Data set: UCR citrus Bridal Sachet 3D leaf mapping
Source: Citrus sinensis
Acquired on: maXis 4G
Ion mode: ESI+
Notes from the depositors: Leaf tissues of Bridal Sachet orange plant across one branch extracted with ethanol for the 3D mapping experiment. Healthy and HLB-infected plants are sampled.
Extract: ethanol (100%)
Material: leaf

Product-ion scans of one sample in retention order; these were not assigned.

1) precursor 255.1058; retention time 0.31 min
76.033 : 124
123.052 : 108
124.038 : 999
128.059 : 92
129.015 : 68
136.930 : 96
145.075 : 156
148.027 : 72
152.080 : 185
157.030 : 104
160.913 : 48
175.010 : 108
221.018 : 132
239.133 : 72

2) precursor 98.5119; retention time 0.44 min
77.993 : 95
87.004 : 538
96.009 : 999

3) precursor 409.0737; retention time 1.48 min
131.067 : 77
142.066 : 109
145.026 : 141
145.047 : 189
146.032 : 97
163.062 : 93
169.009 : 64
177.052 : 282
178.056 : 64
199.035 : 266
200.040 : 177
217.023 : 68
223.107 : 109
230.094 : 81
233.020 : 109
249.002 : 56
260.979 : 72
272.997 : 44
281.093 : 64
287.261 : 93
303.018 : 93
309.036 : 85
312.139 : 81
318.068 : 113
320.102 : 89
384.011 : 72
399.336 : 60
409.077 : 999

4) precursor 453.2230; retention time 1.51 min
101.057 : 75
109.099 : 72
119.060 : 101
145.026 : 69
160.057 : 60
161.078 : 57
173.037 : 83
173.989 : 83
177.059 : 128
187.137 : 86
203.095 : 63
206.048 : 66
209.072 : 57
214.084 : 60
215.146 : 131
218.086 : 63
220.097 : 60
234.001 : 78
235.019 : 69
242.119 : 60
256.072 : 75
259.997 : 60
300.978 : 66
396.708 : 63
410.022 : 131
411.010 : 63
436.034 : 60
453.224 : 999

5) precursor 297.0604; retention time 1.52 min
77.037 : 62
89.054 : 59
99.046 : 106
105.034 : 999
115.978 : 81
117.054 : 81
177.061 : 128
225.068 : 94
234.066 : 66
235.114 : 53
250.952 : 72
274.929 : 106
279.043 : 53

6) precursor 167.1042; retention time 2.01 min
84.961 : 90
87.039 : 93
89.061 : 66
122.043 : 86
123.038 : 93
125.050 : 46
125.986 : 66
144.002 : 123
151.100 : 90
162.010 : 153
167.107 : 999

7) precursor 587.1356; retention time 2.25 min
169.096 : 48
194.074 : 43
262.984 : 38
277.142 : 53
283.060 : 40
283.117 : 41
286.993 : 58
303.003 : 40
317.085 : 69
336.049 : 55
338.936 : 36
347.128 : 50
374.961 : 40
398.040 : 34
411.036 : 40
425.036 : 38
437.033 : 38
437.078 : 72
445.053 : 40
447.017 : 50
455.094 : 165
456.098 : 40
456.135 : 48
487.522 : 67
497.114 : 38
520.076 : 45
584.139 : 89
587.141 : 999

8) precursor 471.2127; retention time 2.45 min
85.065 : 74
107.089 : 89
127.032 : 89
136.075 : 86
147.064 : 66
159.063 : 128
160.073 : 117
174.990 : 70
242.960 : 113
247.967 : 89
274.933 : 93
289.176 : 120
294.996 : 70
297.088 : 117
317.964 : 70
325.108 : 93
334.079 : 101
338.987 : 78
347.842 : 74
377.174 : 89
390.752 : 86
408.845 : 101
421.042 : 86
426.092 : 109
426.156 : 132
468.901 : 86
469.238 : 89
471.207 : 999

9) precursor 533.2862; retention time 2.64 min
119.050 : 75
147.063 : 102
160.075 : 256
170.963 : 90
178.087 : 87
204.946 : 79
211.129 : 75
222.007 : 67
230.007 : 71
260.978 : 110
287.958 : 83
300.112 : 71
308.124 : 75
322.176 : 75
328.091 : 67
337.183 : 90
339.155 : 142
340.174 : 106
366.178 : 102
383.080 : 110
409.134 : 75
459.151 : 71
485.873 : 145
507.508 : 126
516.123 : 75
519.532 : 118
531.276 : 134
533.289 : 999

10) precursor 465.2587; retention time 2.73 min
141.131 : 100
148.081 : 70
160.075 : 261
161.052 : 83
184.076 : 87
233.129 : 100
251.074 : 75
285.122 : 120
301.057 : 95
311.149 : 79
326.992 : 66
329.038 : 70
354.063 : 75
371.105 : 95
375.175 : 46
393.195 : 62
403.073 : 62
404.818 : 79
408.071 : 66
410.142 : 70
419.166 : 116
440.968 : 87
465.259 : 999

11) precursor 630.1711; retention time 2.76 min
85.029 : 62
129.053 : 79
147.063 : 46
153.018 : 188
177.056 : 181
281.062 : 45
301.070 : 37
303.086 : 999
304.090 : 171
305.092 : 31
325.070 : 42
326.004 : 32
331.099 : 70
345.099 : 53
377.054 : 111
395.065 : 133
413.128 : 44
431.138 : 92
449.145 : 208
450.141 : 31
465.141 : 229
466.142 : 50
475.117 : 41
476.114 : 427
477.113 : 31
483.103 : 32
611.203 : 89
630.169 : 303

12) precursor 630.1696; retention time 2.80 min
85.029 : 235
129.056 : 257
147.060 : 97
153.017 : 241
163.112 : 75
177.053 : 365
263.051 : 87
292.004 : 97
303.086 : 999
304.086 : 199
331.101 : 410
331.782 : 81
371.098 : 81
424.077 : 78
431.135 : 142
447.166 : 81
449.145 : 245
453.202 : 106
454.504 : 75
465.137 : 389
466.140 : 118
467.131 : 100
476.118 : 133
477.132 : 85
481.113 : 94
487.988 : 97
575.164 : 91
623.614 : 78

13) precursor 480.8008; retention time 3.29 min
80.056 : 125
85.027 : 130
89.060 : 999
105.069 : 166
133.085 : 899
160.981 : 146
169.021 : 176
177.114 : 622
199.124 : 512
200.135 : 125
210.120 : 120
216.114 : 151
221.142 : 135
224.998 : 196
254.136 : 151
293.200 : 191
295.685 : 146
309.965 : 176
321.943 : 166
326.972 : 130
327.199 : 120
376.203 : 125
415.182 : 141
447.900 : 256
459.289 : 135
472.261 : 176
473.655 : 125
476.315 : 125

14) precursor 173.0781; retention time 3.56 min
79.021 : 106
101.029 : 94
138.043 : 98
149.011 : 90
149.939 : 90
150.013 : 63
155.965 : 55
173.076 : 999

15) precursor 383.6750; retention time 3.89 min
165.023 : 44
171.094 : 28
175.023 : 37
177.099 : 37
196.068 : 54
231.927 : 24
260.874 : 47
269.029 : 24
275.694 : 33
292.114 : 54
298.131 : 37
300.135 : 66
327.126 : 45
335.082 : 89
338.880 : 31
342.150 : 47
346.170 : 37
352.269 : 28
363.100 : 49
367.247 : 30
368.669 : 89
369.173 : 35
374.673 : 61
374.710 : 35
376.450 : 49
376.680 : 45
381.202 : 26
383.673 : 999

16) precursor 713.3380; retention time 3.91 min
96.080 : 75
132.081 : 75
155.079 : 121
159.090 : 353
177.100 : 115
244.083 : 75
256.145 : 172
262.140 : 87
296.080 : 75
353.196 : 87
383.682 : 85
414.184 : 97
468.149 : 91
475.236 : 91
476.251 : 85
517.263 : 100
528.259 : 78
548.871 : 78
556.272 : 87
570.590 : 94
574.787 : 85
616.277 : 94
624.089 : 78
643.326 : 75
685.347 : 371
686.227 : 81
686.349 : 169
713.347 : 999

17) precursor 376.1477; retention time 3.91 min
105.033 : 41
130.064 : 132
131.050 : 48
144.983 : 39
148.006 : 24
161.010 : 58
209.188 : 32
211.039 : 58
215.105 : 32
268.983 : 30
288.998 : 45
315.098 : 37
323.130 : 52
343.112 : 67
367.134 : 145
376.145 : 999

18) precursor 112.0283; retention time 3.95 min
75.009 : 76
79.000 : 58
83.977 : 45
84.018 : 150
84.043 : 97
88.022 : 66
88.951 : 55
89.001 : 55
90.002 : 50
93.020 : 757
94.020 : 66
96.007 : 69
97.008 : 219
97.026 : 74
98.005 : 388
99.020 : 556
100.016 : 240
101.042 : 63
102.007 : 32
102.023 : 76
106.016 : 195
107.011 : 277
109.020 : 66
112.027 : 999

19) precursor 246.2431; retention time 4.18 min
116.038 : 95
155.972 : 131
162.029 : 83
170.998 : 59
181.125 : 67
184.972 : 71
199.223 : 63
225.126 : 99
227.004 : 131
229.097 : 87
235.746 : 87
246.246 : 999

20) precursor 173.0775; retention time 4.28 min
131.931 : 72
132.013 : 58
133.930 : 47
144.003 : 98
148.989 : 105
149.012 : 62
150.021 : 43
155.114 : 69
169.949 : 94
173.079 : 999

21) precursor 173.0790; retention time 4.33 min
102.945 : 73
116.001 : 92
137.013 : 81
149.941 : 69
150.011 : 115
173.078 : 999

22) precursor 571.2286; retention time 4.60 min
99.042 : 35
115.054 : 69
118.072 : 50
127.010 : 42
147.030 : 56
147.058 : 58
154.078 : 58
159.120 : 157
177.128 : 98
203.105 : 36
207.059 : 35
219.042 : 48
298.923 : 40
306.161 : 35
323.176 : 307
324.209 : 38
456.731 : 56
489.659 : 42
524.893 : 36
525.008 : 40
526.509 : 186
527.015 : 38
527.508 : 46
527.916 : 42
537.014 : 36
557.630 : 44
569.312 : 67
571.229 : 999

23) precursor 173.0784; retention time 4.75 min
142.992 : 113
146.995 : 98
149.031 : 88
150.015 : 200
150.038 : 88
157.998 : 39
173.078 : 999

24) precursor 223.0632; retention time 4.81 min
133.085 : 223
133.101 : 165
149.007 : 153
152.951 : 223
159.935 : 353
160.022 : 223
161.120 : 353
180.980 : 282
206.831 : 129
208.024 : 282
208.991 : 200
213.095 : 376
223.060 : 999

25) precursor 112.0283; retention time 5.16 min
75.047 : 69
84.016 : 78
93.020 : 602
94.023 : 72
99.019 : 340
100.020 : 72
100.990 : 81
106.016 : 60
112.028 : 999

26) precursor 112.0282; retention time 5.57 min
75.054 : 139
88.956 : 100
93.021 : 320
98.003 : 100
99.023 : 158
112.029 : 999

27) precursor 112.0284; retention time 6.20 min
84.013 : 112
90.016 : 81
90.947 : 89
93.021 : 617
95.086 : 135
99.020 : 397
101.984 : 62
103.019 : 116
106.011 : 54
106.028 : 112
107.873 : 42
110.022 : 123
112.028 : 999

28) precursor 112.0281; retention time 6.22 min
84.016 : 214
90.021 : 108
90.944 : 44
93.020 : 483
95.087 : 62
97.015 : 76
112.029 : 999

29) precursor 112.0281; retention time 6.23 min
75.008 : 96
84.016 : 192
93.019 : 331
99.019 : 96
112.029 : 999

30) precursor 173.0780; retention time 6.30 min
128.142 : 78
149.012 : 70
150.015 : 61
155.100 : 49
162.006 : 106
167.940 : 86
169.943 : 70
173.077 : 999
